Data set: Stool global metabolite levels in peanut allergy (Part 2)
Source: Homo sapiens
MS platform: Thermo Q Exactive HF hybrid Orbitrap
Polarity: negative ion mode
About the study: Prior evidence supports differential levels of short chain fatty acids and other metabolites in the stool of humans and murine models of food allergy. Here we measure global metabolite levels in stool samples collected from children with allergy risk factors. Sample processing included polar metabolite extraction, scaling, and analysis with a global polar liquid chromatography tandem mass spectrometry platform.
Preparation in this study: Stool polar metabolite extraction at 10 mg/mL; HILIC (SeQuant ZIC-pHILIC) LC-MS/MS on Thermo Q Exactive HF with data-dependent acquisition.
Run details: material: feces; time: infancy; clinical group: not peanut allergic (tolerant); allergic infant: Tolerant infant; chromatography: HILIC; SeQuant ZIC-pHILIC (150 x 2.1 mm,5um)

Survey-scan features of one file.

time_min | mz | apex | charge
9.18 | 575.183 | 5.3e4 | -
9.18 | 115.039 | 4.8e4 | -
9.18 | 259.072 | 4.7e4 | -
9.18 | 122.967 | 4.4e4 | -
9.18 | 229.002 | 4.4e4 | -
9.18 | 293.114 | 4.3e4 | -
9.18 | 116.026 | 4.0e4 | -
9.18 | 117.018 | 3.5e4 | -
9.20 | 166.957 | 6.0e4 | -
9.20 | 131.034 | 6.0e4 | -
9.20 | 129.055 | 5.7e4 | -
9.20 | 237.088 | 5.1e4 | -
9.20 | 173.056 | 5.0e4 | -
9.20 | 94.963 | 4.7e4 | -
9.23 | 105.018 | 2.0e5 | -
9.23 | 259.119 | 1.1e5 | -
9.23 | 87.008 | 5.2e4 | -
9.23 | 282.084 | 5.1e4 | -
9.23 | 370.135 | 4.6e4 | -
9.23 | 195.087 | 4.4e4 | -
9.23 | 149.078 | 3.6e4 | -
9.23 | 128.071 | 3.6e4 | -
9.23 | 125.898 | 3.5e4 | -
9.25 | 131.045 | 1.9e5 | -
9.25 | 258.182 | 1.2e5 | -
9.25 | 103.998 | 6.3e4 | 1
9.25 | 80.964 | 3.9e4 | -
9.25 | 228.026 | 3.9e4 | -
9.27 | 242.114 | 9.3e4 | -
9.27 | 193.035 | 6.4e4 | -
9.27 | 290.125 | 5.9e4 | -
9.30 | 495.184 | 1.6e5 | 1
9.30 | 101.060 | 9.6e4 | -
9.30 | 91.039 | 6.1e4 | -
9.30 | 386.130 | 5.3e4 | -
9.30 | 173.045 | 4.0e4 | -
9.30 | 137.024 | 3.9e4 | -
9.30 | 129.060 | 3.7e4 | -
9.30 | 129.091 | 3.4e4 | -
9.32 | 123.901 | 6.4e4 | -
9.32 | 122.967 | 4.0e4 | -
9.32 | 133.086 | 3.6e4 | -
9.32 | 111.044 | 3.5e4 | -
9.34 | 277.086 | 1.6e5 | 1
9.34 | 117.018 | 3.8e4 | -
9.37 | 147.029 | 7.5e4 | -
9.37 | 260.133 | 4.8e4 | -
9.37 | 74.992 | 4.8e4 | -
9.37 | 75.008 | 4.5e4 | -
9.37 | 105.019 | 3.7e4 | -
9.39 | 501.146 | 1.9e5 | 1
9.39 | 183.029 | 6.9e4 | -
9.39 | 281.088 | 5.9e4 | -
9.39 | 151.039 | 4.5e4 | -
9.39 | 386.094 | 4.0e4 | -
9.39 | 145.050 | 4.0e4 | -
9.41 | 207.051 | 1.7e5 | 1
9.41 | 121.029 | 1.5e5 | -
9.41 | 201.124 | 1.1e5 | -
9.41 | 181.014 | 7.1e4 | -
9.43 | 101.023 | 6.6e4 | -
9.43 | 143.034 | 6.5e4 | -
9.46 | 115.076 | 1.3e5 | -
9.46 | 325.095 | 8.1e4 | -
9.46 | 247.046 | 7.9e4 | -
9.46 | 131.034 | 6.5e4 | -
9.46 | 385.092 | 4.6e4 | -
9.46 | 117.055 | 4.3e4 | -
9.46 | 197.045 | 4.0e4 | -
9.46 | 117.018 | 3.7e4 | -
9.48 | 365.033 | 1.7e5 | 1
9.48 | 203.092 | 1.1e5 | -
9.48 | 307.067 | 8.3e4 | -
9.48 | 369.029 | 7.6e4 | -
9.48 | 148.043 | 6.9e4 | -
9.48 | 387.060 | 6.2e4 | -
9.48 | 305.107 | 5.2e4 | -
9.48 | 100.039 | 4.3e4 | -
9.48 | 76.969 | 4.3e4 | -
9.48 | 93.000 | 4.1e4 | -
9.48 | 215.056 | 3.9e4 | -
9.48 | 114.033 | 3.5e4 | -
9.50 | 365.034 | 1.7e5 | 1
9.50 | 190.072 | 1.1e5 | -
9.50 | 103.039 | 8.6e4 | -
9.50 | 369.121 | 8.1e4 | -
9.50 | 96.969 | 6.8e4 | -
9.50 | 91.039 | 6.6e4 | -
9.50 | 131.090 | 6.5e4 | -
9.50 | 123.901 | 6.2e4 | -
9.50 | 339.110 | 6.2e4 | -
9.50 | 160.061 | 5.9e4 | -
9.50 | 211.053 | 5.8e4 | -
9.50 | 92.021 | 5.2e4 | -
9.50 | 279.072 | 4.8e4 | -
9.50 | 344.083 | 4.0e4 | -
9.50 | 302.136 | 4.0e4 | -
9.50 | 293.051 | 3.8e4 | -
9.50 | 94.963 | 3.7e4 | -
9.50 | 300.039 | 3.7e4 | -
9.50 | 151.095 | 3.6e4 | -
9.53 | 311.115 | 2.0e5 | 1
9.53 | 127.076 | 1.1e5 | -
9.53 | 132.030 | 8.9e4 | -
9.53 | 316.151 | 6.6e4 | -
9.53 | 85.028 | 3.8e4 | -
9.53 | 161.056 | 3.6e4 | -
9.53 | 346.162 | 3.6e4 | -
9.55 | 121.057 | 7.9e4 | -
9.55 | 287.052 | 6.3e4 | -
9.55 | 103.998 | 6.1e4 | -
9.55 | 495.099 | 4.8e4 | -
9.55 | 310.119 | 3.8e4 | -
9.55 | 189.090 | 3.8e4 | -
9.57 | 361.141 | 1.2e5 | 1
9.57 | 216.124 | 1.0e5 | -
9.57 | 243.051 | 7.8e4 | -
9.57 | 87.008 | 5.5e4 | -
9.57 | 115.039 | 5.5e4 | -
9.57 | 74.993 | 4.5e4 | -
9.57 | 184.992 | 4.5e4 | -
9.57 | 163.040 | 4.4e4 | -
9.57 | 381.121 | 4.2e4 | -
9.57 | 189.051 | 4.0e4 | -
9.57 | 145.050 | 4.0e4 | -
9.57 | 180.641 | 3.8e4 | -
9.57 | 278.071 | 3.8e4 | -
9.57 | 179.494 | 3.6e4 | -
9.57 | 212.075 | 3.6e4 | -
9.60 | 180.109 | 2.4e5 | -
9.60 | 246.109 | 1.7e5 | -
9.60 | 145.061 | 1.4e5 | -
9.60 | 332.135 | 7.2e4 | -
9.60 | 148.043 | 7.0e4 | -
9.60 | 291.092 | 5.8e4 | -
9.60 | 286.177 | 5.7e4 | -
9.60 | 405.104 | 5.4e4 | -
9.60 | 131.071 | 5.1e4 | -
9.60 | 289.057 | 5.0e4 | -
9.60 | 214.056 | 4.3e4 | -
9.60 | 117.019 | 4.1e4 | -
9.60 | 163.039 | 4.1e4 | -
9.60 | 356.083 | 3.8e4 | -
9.60 | 151.026 | 3.5e4 | -
9.63 | 245.114 | 2.0e5 | -
9.63 | 144.030 | 1.5e5 | -
9.63 | 121.029 | 1.3e5 | -
9.63 | 131.034 | 6.0e4 | -
9.63 | 233.060 | 5.4e4 | -
9.63 | 169.014 | 5.4e4 | -
9.63 | 90.027 | 5.0e4 | -
9.63 | 96.976 | 3.9e4 | -
9.63 | 258.062 | 3.7e4 | -
9.63 | 474.162 | 3.6e4 | -
9.63 | 191.092 | 3.4e4 | -
9.65 | 308.099 | 8.3e4 | -
9.65 | 117.055 | 5.9e4 | -
9.65 | 267.072 | 4.7e4 | -
9.67 | 88.003 | 2.3e5 | -
9.67 | 229.046 | 8.4e4 | -
9.67 | 401.156 | 6.2e4 | -
9.67 | 261.088 | 4.8e4 | -
9.67 | 136.032 | 4.6e4 | -
9.67 | 248.060 | 4.4e4 | -
9.67 | 291.072 | 4.0e4 | -
9.67 | 129.091 | 3.7e4 | -
9.69 | 103.039 | 9.1e4 | -
9.69 | 86.036 | 8.7e4 | -
9.69 | 262.039 | 7.0e4 | -
9.69 | 309.083 | 6.3e4 | -
9.69 | 277.057 | 5.9e4 | -
9.69 | 159.029 | 5.1e4 | -
9.71 | 171.077 | 1.5e5 | -
9.71 | 111.019 | 1.3e5 | -
9.71 | 295.067 | 1.1e5 | 1
9.71 | 95.979 | 7.9e4 | -
9.71 | 122.024 | 7.6e4 | -
9.71 | 332.146 | 5.9e4 | -
9.71 | 159.066 | 5.1e4 | -
9.71 | 113.023 | 5.1e4 | -
9.71 | 242.041 | 5.0e4 | -
9.71 | 128.035 | 4.4e4 | -
9.73 | 323.037 | 9.6e4 | -
9.73 | 167.020 | 8.4e4 | -
9.73 | 289.141 | 8.4e4 | -
9.73 | 101.024 | 7.6e4 | -
9.73 | 356.120 | 6.1e4 | -
9.73 | 74.992 | 4.8e4 | -
9.73 | 87.008 | 3.7e4 | -
9.75 | 178.054 | 1.7e5 | -
9.75 | 127.076 | 1.0e5 | -
9.75 | 250.130 | 6.2e4 | -
9.75 | 93.000 | 3.4e4 | -
9.78 | 243.098 | 1.6e5 | 1
9.78 | 158.082 | 6.5e4 | -
9.78 | 94.963 | 4.6e4 | -
9.78 | 152.995 | 4.5e4 | -
9.78 | 300.057 | 3.6e4 | -
9.80 | 148.043 | 7.2e4 | -
9.80 | 131.034 | 5.1e4 | -
